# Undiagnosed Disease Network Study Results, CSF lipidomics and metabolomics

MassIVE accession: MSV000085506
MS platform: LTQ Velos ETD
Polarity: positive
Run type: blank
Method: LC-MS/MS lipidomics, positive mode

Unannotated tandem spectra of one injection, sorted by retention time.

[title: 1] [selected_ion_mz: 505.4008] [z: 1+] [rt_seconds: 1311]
#m/z, INTENSITY
279.1173, 8
302.7144, 6
320.0872, 7
351.1237, 6
357.2358, 7
387.2506, 9
398.9399, 9
418.3926, 7
429.0016, 11
445.3000, 17
446.4093, 7
447.2193, 11
447.9808, 6
462.0629, 9
463.1366, 6
469.3477, 12
470.2739, 13
487.3409, 51
488.3239, 22
495.7360, 8
496.8190, 100
497.4661, 81

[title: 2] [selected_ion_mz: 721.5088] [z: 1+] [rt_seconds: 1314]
#m/z, INTENSITY
283.2883, 2
359.2217, 3
447.5311, 2
465.3376, 4
577.2779, 2
591.4398, 3
595.3548, 3
633.4109, 3
636.1794, 7
637.2389, 2
639.3887, 2
647.2275, 3
661.5462, 7
663.1164, 9
663.7344, 6
675.7006, 3
677.1667, 2
685.4537, 4
702.9271, 8
703.6540, 14
704.3732, 4
721.5176, 100

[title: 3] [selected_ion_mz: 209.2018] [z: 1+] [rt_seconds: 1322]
#m/z, INTENSITY
97.1226, 1
123.0894, 1
124.1069, 4
125.1396, 5
126.1308, 3
135.1729, 6
139.1663, 36
148.9824, 77
151.1691, 3
152.1112, 20
153.1581, 17
163.1769, 7
166.9872, 61
167.9744, 2
173.0779, 1
177.1312, 3
181.1006, 3
182.1590, 75
191.0715, 100
192.1165, 18
207.1375, 1
209.2045, 68

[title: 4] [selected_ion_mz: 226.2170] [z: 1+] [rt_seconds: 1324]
#m/z, INTENSITY
86.1058, 100
100.1140, 80
113.0788, 2
135.9765, 2
138.0732, 2
141.0799, 45
142.1565, 3
144.0550, 2
150.0230, 12
165.1532, 2
166.1449, 53
167.1624, 51
168.1785, 16
169.2018, 6
180.1461, 3
181.2274, 2
184.1828, 5
185.1511, 5
192.2160, 2
194.2128, 2
208.1573, 36
209.1816, 13

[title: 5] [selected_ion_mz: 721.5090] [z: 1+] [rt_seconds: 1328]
#m/z, INTENSITY
387.1747, 2
409.2337, 2
465.3857, 2
535.3516, 2
537.5031, 3
551.2213, 2
571.4043, 2
589.5742, 2
590.3754, 2
591.5142, 2
603.2419, 3
607.3347, 2
636.3070, 10
637.3063, 4
661.3304, 12
663.1343, 15
675.5421, 2
685.3805, 4
703.5362, 14
704.4805, 7
713.2560, 2
721.5139, 100

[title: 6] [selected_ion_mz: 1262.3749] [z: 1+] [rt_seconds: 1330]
#m/z, INTENSITY
817.1445, 100
919.2708, 34
965.6088, 25
1029.5673, 19
1059.9390, 16
1074.0377, 51
1098.0817, 50
1101.0360, 27
1174.9370, 44
1175.5959, 30
1188.3541, 48
1213.7986, 13
1217.4738, 30
1226.1127, 21
1227.2937, 32

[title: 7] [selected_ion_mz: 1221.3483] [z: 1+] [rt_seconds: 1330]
#m/z, INTENSITY
250.9935, 3
340.9632, 4
355.0401, 21
356.1636, 8
370.9362, 4
373.0043, 4
429.1452, 17
430.0813, 12
431.1043, 19
503.0995, 16
504.1470, 8
651.1374, 3
726.3604, 4
874.2247, 3
1136.8074, 6
1137.9285, 3
1167.3068, 4
1170.7009, 6
1171.3855, 5
1183.9283, 4
1186.0298, 19
1187.1832, 100

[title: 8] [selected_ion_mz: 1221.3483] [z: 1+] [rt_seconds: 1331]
#m/z, INTENSITY
251.0360, 6
267.0948, 8
355.1065, 22
356.1627, 9
371.1590, 18
372.3066, 12
429.1106, 31
430.1270, 19
445.0915, 11
446.0603, 9
447.0996, 8
502.9666, 9
504.0801, 18
519.2321, 11
775.5421, 9
964.4588, 6
1173.9708, 7
1177.7892, 10
1179.1558, 9
1184.5283, 18
1185.3420, 33
1186.2773, 100

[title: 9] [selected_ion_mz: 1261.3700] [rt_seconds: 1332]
#m/z, INTENSITY
570.1718, 26
703.3521, 27
720.9409, 58
786.7906, 36
913.8818, 21
1014.6748, 59
1134.1664, 25
1137.9559, 24
1141.3998, 26
1146.9388, 40
1171.0220, 40
1173.3259, 73
1176.8823, 57
1198.9376, 32
1201.8988, 48
1203.6869, 41
1210.9468, 42
1217.1117, 28
1217.8676, 95
1225.6056, 66
1243.3051, 100
1243.9562, 70

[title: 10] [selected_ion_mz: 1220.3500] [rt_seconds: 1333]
#m/z, INTENSITY
251.0454, 6
281.1198, 20
325.0238, 4
341.1386, 15
355.0814, 28
429.1177, 29
445.1865, 21
503.0861, 61
577.2609, 11
725.1542, 6
777.8630, 4
873.3013, 7
1086.1799, 5
1133.1256, 7
1135.5536, 19
1172.6379, 5
1176.7628, 12
1182.2406, 6
1183.3224, 12
1184.6140, 39
1185.3621, 100
1202.0665, 8

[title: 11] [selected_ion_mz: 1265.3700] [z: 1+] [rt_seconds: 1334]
#m/z, INTENSITY
709.9449, 36
798.9486, 30
832.4726, 24
850.3108, 47
878.9702, 28
956.8242, 63
989.0345, 51
1043.2118, 43
1115.8306, 27
1129.2013, 43
1145.5662, 27
1163.9813, 100
1174.8147, 25
1178.3320, 30
1201.2966, 28
1203.1193, 43
1221.5298, 56
1222.6925, 54
1225.2269, 60
1231.4780, 57
1237.0577, 89
1246.9978, 57

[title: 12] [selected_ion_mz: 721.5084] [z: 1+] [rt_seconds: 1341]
#m/z, INTENSITY
449.2751, 13
465.4112, 14
477.4876, 12
591.4205, 23
603.5798, 17
621.2853, 14
633.4198, 18
636.5378, 50
645.6268, 25
647.4128, 14
661.3983, 83
663.2739, 58
664.2438, 16
675.0943, 28
678.0771, 20
683.0770, 17
685.2692, 20
701.3615, 16
702.6221, 29
703.5758, 100
704.5616, 28
712.1340, 15

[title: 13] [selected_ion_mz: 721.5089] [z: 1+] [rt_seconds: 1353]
#m/z, INTENSITY
448.9143, 3
479.3347, 2
493.3810, 2
550.9817, 2
561.4775, 2
563.4657, 3
578.4558, 2
591.2802, 2
603.1819, 2
605.2187, 3
633.3700, 2
636.2226, 5
637.0123, 2
647.4401, 3
661.6635, 6
663.2593, 5
683.2054, 2
685.1537, 3
702.9263, 3
703.6606, 7
704.7006, 4
721.5123, 100

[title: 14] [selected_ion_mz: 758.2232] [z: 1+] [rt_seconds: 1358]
#m/z, INTENSITY
147.0662, 20
149.0454, 55
167.0560, 5
207.0331, 10
221.0851, 49
223.0648, 4
225.0437, 23
239.0958, 12
266.9998, 8
281.0522, 100
285.0107, 11
299.0626, 58
326.9672, 12
341.0189, 72
344.9775, 14
355.0710, 46
359.0299, 44
400.9861, 5
415.0382, 55
429.0902, 17
475.0046, 7
503.1094, 4

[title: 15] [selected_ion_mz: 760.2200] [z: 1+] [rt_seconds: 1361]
#m/z, INTENSITY
147.0661, 25
149.0454, 82
221.0851, 59
225.0440, 32
281.0522, 100
282.0528, 45
283.0498, 41
299.0628, 61
300.0629, 25
301.0603, 26
341.0190, 62
342.0196, 34
343.0169, 40
355.0713, 37
356.0713, 17
357.0689, 23
359.0306, 36
360.0306, 19
361.0276, 24
415.0390, 30
416.0390, 30
417.0363, 35

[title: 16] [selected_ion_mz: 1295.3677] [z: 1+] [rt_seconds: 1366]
#m/z, INTENSITY
281.0493, 13
298.9991, 14
341.0459, 20
341.9833, 12
342.9818, 8
355.1241, 27
356.0865, 8
371.1252, 12
429.1085, 34
430.1098, 9
431.1580, 22
445.2905, 16
503.0716, 18
504.0477, 6
505.0920, 12
577.2229, 14
740.3176, 8
947.5582, 7
1222.0428, 15
1260.2354, 50
1261.4163, 100
1278.4495, 8

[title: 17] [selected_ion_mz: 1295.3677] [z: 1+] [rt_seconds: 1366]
#m/z, INTENSITY
281.0523, 13
325.1348, 8
341.3195, 30
355.1053, 58
356.0608, 45
359.0673, 14
371.1357, 8
429.0897, 63
429.9580, 33
445.1121, 9
446.1435, 12
503.1614, 40
504.0966, 22
520.2018, 13
576.8924, 11
578.3338, 17
652.2600, 8
798.9626, 24
816.4673, 8
1257.9894, 17
1259.6565, 52
1260.4299, 100

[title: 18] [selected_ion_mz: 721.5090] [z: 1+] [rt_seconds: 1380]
#m/z, INTENSITY
341.2452, 10
387.1570, 16
388.1769, 13
415.1609, 9
493.3146, 13
571.3173, 10
574.2699, 10
577.9026, 10
591.3203, 20
633.3217, 9
636.2179, 27
637.0116, 17
653.0182, 10
661.3502, 56
662.3688, 9
663.4681, 42
677.2054, 21
685.2960, 23
686.1791, 10
702.5157, 16
703.4786, 100
704.3796, 35

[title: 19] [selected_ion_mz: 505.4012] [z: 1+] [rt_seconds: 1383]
#m/z, INTENSITY
237.1208, 6
253.2014, 7
283.0192, 6
356.0337, 4
357.0786, 4
365.1212, 5
370.8965, 6
419.4100, 5
420.2253, 4
421.2298, 7
429.3933, 4
445.1327, 17
446.2042, 4
447.2488, 13
461.1873, 7
463.5684, 6
469.3695, 9
487.2995, 39
488.3040, 21
496.7243, 87
497.4414, 24
505.3950, 100

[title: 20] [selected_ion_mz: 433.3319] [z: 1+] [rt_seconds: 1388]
#m/z, INTENSITY
85.1038, 39
99.1008, 21
127.0735, 65
141.1221, 72
149.0736, 13
273.7902, 2
275.0879, 100
289.1604, 88
293.1166, 24
307.1444, 24
320.9429, 7
322.8900, 6
345.2585, 2
348.1944, 2
359.2089, 2
373.1691, 9
374.9755, 7
389.2017, 3
392.1478, 2
415.2337, 14
416.3067, 20
417.1028, 3

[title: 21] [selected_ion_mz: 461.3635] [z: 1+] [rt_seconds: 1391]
#m/z, INTENSITY
85.0887, 42
99.0988, 45
113.0629, 8
141.1064, 90
149.0237, 12
155.1051, 66
167.0298, 3
255.2017, 2
286.8274, 2
289.1337, 100
303.1078, 93
307.1304, 36
321.1306, 30
376.0111, 2
401.2241, 6
403.1205, 6
405.3293, 1
442.3274, 2
443.2369, 7
444.2518, 3
452.8522, 7
461.3691, 28

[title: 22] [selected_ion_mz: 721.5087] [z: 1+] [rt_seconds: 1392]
#m/z, INTENSITY
269.1330, 12
373.1444, 11
387.1855, 15
521.3075, 11
591.4327, 14
597.2683, 11
613.3146, 12
633.1099, 12
636.1751, 40
639.0793, 16
661.3462, 58
662.2770, 20
663.5253, 69
675.6408, 12
677.2510, 12
685.3032, 25
686.4805, 20
694.8534, 17
702.7773, 54
703.6103, 100
704.6801, 37
712.5605, 20

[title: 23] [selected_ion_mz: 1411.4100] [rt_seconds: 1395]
#m/z, INTENSITY
401.8395, 35
627.5817, 29
829.4747, 22
884.6755, 100
1032.7780, 35
1139.7092, 14
1218.5457, 31
1219.6206, 31
1249.1204, 60
1349.9310, 37
1351.8790, 75
1367.4258, 80
1373.5924, 20
1375.2418, 62
1393.0400, 21
1394.0610, 30

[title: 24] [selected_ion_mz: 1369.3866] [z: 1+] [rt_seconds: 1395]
#m/z, INTENSITY
281.1514, 6
324.9814, 5
341.1064, 7
355.1544, 27
355.9803, 5
357.2078, 4
373.1994, 4
429.1739, 22
430.2107, 8
431.1600, 15
446.1219, 9
447.0894, 10
503.0922, 8
504.2191, 12
520.7559, 5
652.2581, 4
874.5432, 6
1185.8157, 7
1318.5885, 11
1333.7330, 9
1334.4767, 34
1335.3307, 100

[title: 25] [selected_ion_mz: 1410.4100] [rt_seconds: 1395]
#m/z, INTENSITY
1050.0510, 37
1106.7029, 49
1204.5872, 7
1293.6964, 10
1347.5676, 7
1349.8151, 11
1351.7548, 100
1356.0538, 31
1359.1775, 49
1371.7263, 49
1373.1294, 17
1374.1650, 48

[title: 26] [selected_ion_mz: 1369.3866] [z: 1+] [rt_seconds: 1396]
#m/z, INTENSITY
281.2220, 3
324.9797, 5
340.9797, 6
342.0772, 9
355.0452, 37
356.2940, 7
371.0216, 4
429.0880, 51
430.1169, 23
445.1697, 13
503.0428, 16
504.0465, 5
519.1975, 7
576.4325, 4
651.1598, 5
1283.9406, 3
1317.3662, 11
1318.1917, 4
1332.5203, 9
1333.4204, 27
1334.1952, 100
1369.4030, 6

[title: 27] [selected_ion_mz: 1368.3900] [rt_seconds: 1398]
#m/z, INTENSITY
341.0671, 30
355.0985, 44
369.2234, 11
371.1486, 14
429.0413, 99
445.2271, 19
503.2126, 43
577.3191, 15
689.4926, 13
1043.8617, 15
1053.3254, 11
1125.0306, 15
1134.0927, 12
1234.1958, 11
1282.4476, 13
1283.5992, 23
1310.5869, 17
1324.3000, 11
1331.6547, 18
1332.6913, 99
1333.4436, 100
1350.0653, 13

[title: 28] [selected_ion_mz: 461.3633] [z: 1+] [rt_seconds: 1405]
#m/z, INTENSITY
83.0772, 10
85.0753, 46
99.0999, 43
113.0640, 9
141.1021, 88
149.0232, 11
155.1025, 63
167.0701, 2
269.2208, 2
289.0764, 100
289.7423, 2
301.0036, 3
303.0574, 95
307.1303, 36
313.1166, 2
321.1837, 26
376.1265, 2
401.1740, 4
403.1712, 5
443.3009, 11
444.3559, 2
452.7910, 5

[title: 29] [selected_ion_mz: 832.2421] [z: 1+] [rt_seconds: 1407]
#m/z, INTENSITY
147.0661, 13
149.0454, 32
167.0561, 3
207.0329, 7
221.0850, 57
225.0437, 17
239.0958, 13
266.9999, 14
281.0521, 53
285.0107, 23
295.1040, 2
299.0626, 31
326.9668, 8
341.0188, 30
344.9775, 8
355.0710, 100
359.0298, 18
400.9859, 15
415.0381, 24
418.9968, 4
429.0899, 6
475.0051, 2

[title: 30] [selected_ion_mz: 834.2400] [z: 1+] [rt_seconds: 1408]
#m/z, INTENSITY
147.0661, 21
149.0453, 52
221.0849, 73
222.0855, 17
223.0813, 19
225.0437, 23
239.0959, 21
266.9998, 18
281.0522, 65
282.0525, 24
283.0490, 28
285.0109, 23
299.0625, 37
301.0595, 15
341.0182, 32
343.0162, 20
355.0709, 100
356.0713, 49
357.0685, 73
415.0370, 18
416.0393, 15
417.0360, 23
